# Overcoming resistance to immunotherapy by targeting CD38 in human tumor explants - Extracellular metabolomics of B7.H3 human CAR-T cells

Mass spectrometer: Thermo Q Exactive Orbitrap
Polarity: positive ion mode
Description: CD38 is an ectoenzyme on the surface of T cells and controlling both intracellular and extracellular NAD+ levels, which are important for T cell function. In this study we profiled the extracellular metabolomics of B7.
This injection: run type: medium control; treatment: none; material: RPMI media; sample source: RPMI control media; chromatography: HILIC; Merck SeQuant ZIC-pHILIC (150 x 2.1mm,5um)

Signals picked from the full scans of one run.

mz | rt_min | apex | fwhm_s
175.108 | 9.73 | 1.3e6 | 10
311.095 | 9.73 | 9.9e5 | 14
157.074 | 9.73 | 9.1e5 | 18
247.165 | 9.73 | 6.9e5 | 9
254.125 | 9.73 | 6.3e5 | 10
139.050 | 9.73 | 5.9e5 | 14
79.043 | 9.73 | 5.0e5 | 10
284.060 | 9.73 | 4.3e5 | 17
233.062 | 9.73 | 3.9e5 | 8
250.051 | 9.73 | 3.7e5 | 47
365.106 | 9.75 | 1.4e6 | 21
315.154 | 9.75 | 1.1e6 | 12
150.014 | 9.75 | 8.6e5 | 9
217.082 | 9.75 | 8.5e5 | 24
142.098 | 9.75 | 7.6e5 | 16
205.118 | 9.75 | 5.9e5 | 22
184.028 | 9.75 | 5.5e5 | 9
198.124 | 9.75 | 4.4e5 | 20
110.057 | 9.77 | 2.6e6 | 10
150.076 | 9.77 | 1.2e6 | 10
384.115 | 9.77 | 8.1e5 | 12
227.103 | 9.77 | 6.8e5 | 29
156.070 | 9.77 | 5.9e5 | 18
183.124 | 9.77 | 5.3e5 | 47
117.066 | 9.77 | 4.1e5 | 16
235.129 | 9.78 | 1.8e6 | 13
130.098 | 9.78 | 1.1e6 | 31
194.085 | 9.78 | 9.6e5 | 62
148.053 | 9.78 | 7.5e5 | 10
228.098 | 9.78 | 6.4e5 | 13
912.732 | 9.78 | 6.2e5 | 20
254.114 | 9.78 | 5.0e5 | 38
152.082 | 9.78 | 4.9e5 | 16
107.047 | 9.78 | 3.9e5 | 7
388.183 | 9.78 | 3.6e5 | 16
178.071 | 9.80 | 9.3e5 | 39
391.184 | 9.80 | 6.9e5 | 10
275.072 | 9.80 | 4.0e5 | 8
224.067 | 9.82 | 9.9e5 | 12
216.063 | 9.82 | 8.1e5 | 10
300.130 | 9.82 | 7.3e5 | 14
243.074 | 9.82 | 6.1e5 | 9
353.119 | 9.82 | 6.0e5 | 17
148.054 | 9.84 | 2.2e6 | 7
258.110 | 9.84 | 2.1e6 | 5
130.045 | 9.84 | 1.4e6 | 10
273.108 | 9.84 | 1.1e6 | 5
202.180 | 9.84 | 8.4e5 | 31
130.057 | 9.84 | 6.1e5 | 9
323.145 | 9.84 | 5.8e5 | 14
130.090 | 9.84 | 4.8e5 | 10
141.051 | 9.84 | 4.2e5 | 60
252.108 | 9.84 | 4.1e5 | 16
172.061 | 9.84 | 3.7e5 | 13
107.066 | 9.86 | 6.3e5 | 9
124.041 | 9.86 | 3.6e5 | 73
192.025 | 9.88 | 1.7e6 | 12
164.092 | 9.88 | 1.7e6 | 12
149.058 | 9.88 | 1.6e6 | 9
317.083 | 9.88 | 1.3e6 | 9
130.046 | 9.88 | 1.1e6 | 9
339.065 | 9.88 | 9.2e5 | 9
215.114 | 9.88 | 7.9e5 | 10
131.034 | 9.88 | 7.7e5 | 12
89.055 | 9.88 | 6.1e5 | 10
299.037 | 9.88 | 6.1e5 | 12
158.093 | 9.88 | 4.8e5 | 14
170.043 | 9.88 | 4.0e5 | 10
232.093 | 9.88 | 3.9e5 | 18
262.051 | 9.88 | 3.8e5 | 10
361.060 | 9.88 | 3.7e5 | 8
214.059 | 9.90 | 1.7e6 | 9
212.005 | 9.90 | 1.1e6 | 10
200.103 | 9.90 | 1.1e6 | 15
177.101 | 9.90 | 1.1e6 | 12
70.065 | 9.90 | 1.0e6 | 12
257.077 | 9.90 | 8.6e5 | 21
269.026 | 9.90 | 8.2e5 | 9
153.071 | 9.90 | 7.6e5 | 9
950.821 | 9.90 | 6.3e5 | 8
133.097 | 9.90 | 6.2e5 | 12
160.074 | 9.90 | 6.0e5 | 10
855.937 | 9.90 | 5.5e5 | 9
302.135 | 9.90 | 4.6e5 | 18
218.066 | 9.90 | 4.3e5 | 10
226.038 | 9.90 | 4.0e5 | 13
115.087 | 9.92 | 1.9e6 | 12
385.172 | 9.92 | 5.2e5 | 7
855.874 | 9.92 | 4.9e5 | 18
912.665 | 9.92 | 3.7e5 | 10
148.066 | 9.94 | 1.3e6 | 13
185.104 | 9.94 | 9.1e5 | 12
141.066 | 9.94 | 6.7e5 | 17
247.093 | 9.94 | 4.9e5 | 67
142.050 | 9.94 | 3.5e5 | 48
319.161 | 9.96 | 2.1e6 | 14
256.093 | 9.96 | 1.7e6 | 21
249.145 | 9.96 | 1.6e6 | 14
160.108 | 9.96 | 1.6e6 | 42
263.124 | 9.96 | 1.5e6 | 17
407.189 | 9.96 | 4.2e5 | 70
200.056 | 9.96 | 3.9e5 | 15
332.193 | 9.98 | 8.5e5 | 10
245.077 | 10.00 | 4.3e5 | 17
241.130 | 10.02 | 2.2e6 | 14
294.985 | 10.02 | 4.2e5 | 12
259.140 | 10.03 | 2.0e6 | 21
273.003 | 10.03 | 1.6e6 | 12
271.140 | 10.03 | 1.5e6 | 15
285.120 | 10.03 | 1.3e6 | 15
275.088 | 10.03 | 1.2e6 | 15
149.024 | 10.03 | 8.0e5 | 141
164.056 | 10.03 | 5.4e5 | 27
279.119 | 10.03 | 3.7e5 | 18
139.055 | 10.05 | 3.1e6 | 9
238.092 | 10.05 | 2.5e6 | 12
177.062 | 10.05 | 2.2e6 | 8
74.024 | 10.05 | 2.0e6 | 9
178.009 | 10.05 | 1.4e6 | 12
202.071 | 10.05 | 1.3e6 | 12
215.018 | 10.05 | 1.2e6 | 9
212.064 | 10.05 | 9.6e5 | 13
289.052 | 10.05 | 9.0e5 | 7
356.156 | 10.05 | 8.7e5 | 33
157.061 | 10.05 | 8.1e5 | 9
260.074 | 10.05 | 7.5e5 | 15
218.114 | 10.05 | 7.1e5 | 12
218.103 | 10.05 | 6.4e5 | 20
311.034 | 10.05 | 5.1e5 | 7
197.041 | 10.05 | 4.7e5 | 9
280.102 | 10.05 | 4.1e5 | 22
357.141 | 10.05 | 4.0e5 | 15
139.012 | 10.05 | 3.9e5 | 6
92.047 | 10.05 | 3.8e5 | 7
329.062 | 10.09 | 5.4e5 | 22
228.038 | 10.09 | 3.9e5 | 13
191.139 | 10.11 | 4.7e5 | 13
162.087 | 10.11 | 4.1e5 | 7
170.093 | 10.13 | 3.7e6 | 24
321.093 | 10.13 | 1.7e6 | 13
244.093 | 10.13 | 1.1e6 | 14
166.063 | 10.15 | 1.4e6 | 18
335.156 | 10.15 | 1.0e6 | 17
144.982 | 10.15 | 8.9e5 | 91
263.146 | 10.15 | 6.5e5 | 71
172.097 | 10.15 | 3.8e5 | 67
287.110 | 10.19 | 6.4e5 | 13
292.103 | 10.21 | 2.2e6 | 15
172.072 | 10.21 | 8.5e5 | 12
148.072 | 10.21 | 7.7e5 | 8
147.084 | 10.21 | 3.9e5 | 12
375.086 | 10.21 | 3.6e5 | 13
130.159 | 10.23 | 2.2e6 | 99
250.092 | 10.23 | 9.0e5 | 28
273.130 | 10.23 | 6.8e5 | 12
123.041 | 10.25 | 2.6e6 | 79
364.122 | 10.25 | 1.4e6 | 7
210.035 | 10.25 | 1.2e6 | 15
232.129 | 10.25 | 4.1e5 | 10
212.104 | 10.25 | 4.0e5 | 17
298.101 | 10.27 | 1.6e6 | 12
365.106 | 10.27 | 1.3e6 | 28
234.077 | 10.27 | 1.2e6 | 55
166.081 | 10.27 | 6.7e5 | 20
289.140 | 10.27 | 6.4e5 | 33
166.061 | 10.27 | 6.3e5 | 17
383.085 | 10.27 | 6.2e5 | 10
339.121 | 10.27 | 5.8e5 | 9
166.014 | 10.27 | 5.3e5 | 10
199.072 | 10.27 | 4.9e5 | 22
88.087 | 10.27 | 3.7e5 | 51
270.045 | 10.28 | 3.1e6 | 17
275.135 | 10.28 | 2.7e6 | 10
263.135 | 10.28 | 2.5e6 | 12
188.053 | 10.28 | 1.8e6 | 14
175.083 | 10.28 | 1.1e6 | 12
167.068 | 10.28 | 1.0e6 | 20
190.083 | 10.28 | 7.9e5 | 24
269.049 | 10.28 | 7.8e5 | 16
361.103 | 10.28 | 6.7e5 | 9
314.075 | 10.28 | 6.1e5 | 8
192.068 | 10.28 | 5.9e5 | 18
168.138 | 10.28 | 5.3e5 | 133
348.022 | 10.28 | 4.6e5 | 21
190.119 | 10.30 | 1.1e6 | 15
279.155 | 10.30 | 4.7e5 | 23
146.981 | 10.30 | 4.1e5 | 87
74.097 | 10.32 | 8.5e5 | 106
143.082 | 10.32 | 7.1e5 | 71
244.048 | 10.32 | 6.7e5 | 16
247.129 | 10.32 | 5.7e5 | 12
292.027 | 10.32 | 4.7e5 | 22
294.130 | 10.34 | 5.8e5 | 25
153.066 | 10.34 | 5.7e5 | 82
166.083 | 10.34 | 3.7e5 | 16
205.082 | 10.36 | 3.4e6 | 12
248.124 | 10.36 | 1.9e6 | 22
262.038 | 10.36 | 1.7e6 | 13
360.150 | 10.36 | 1.2e6 | 21
302.098 | 10.36 | 7.7e5 | 18
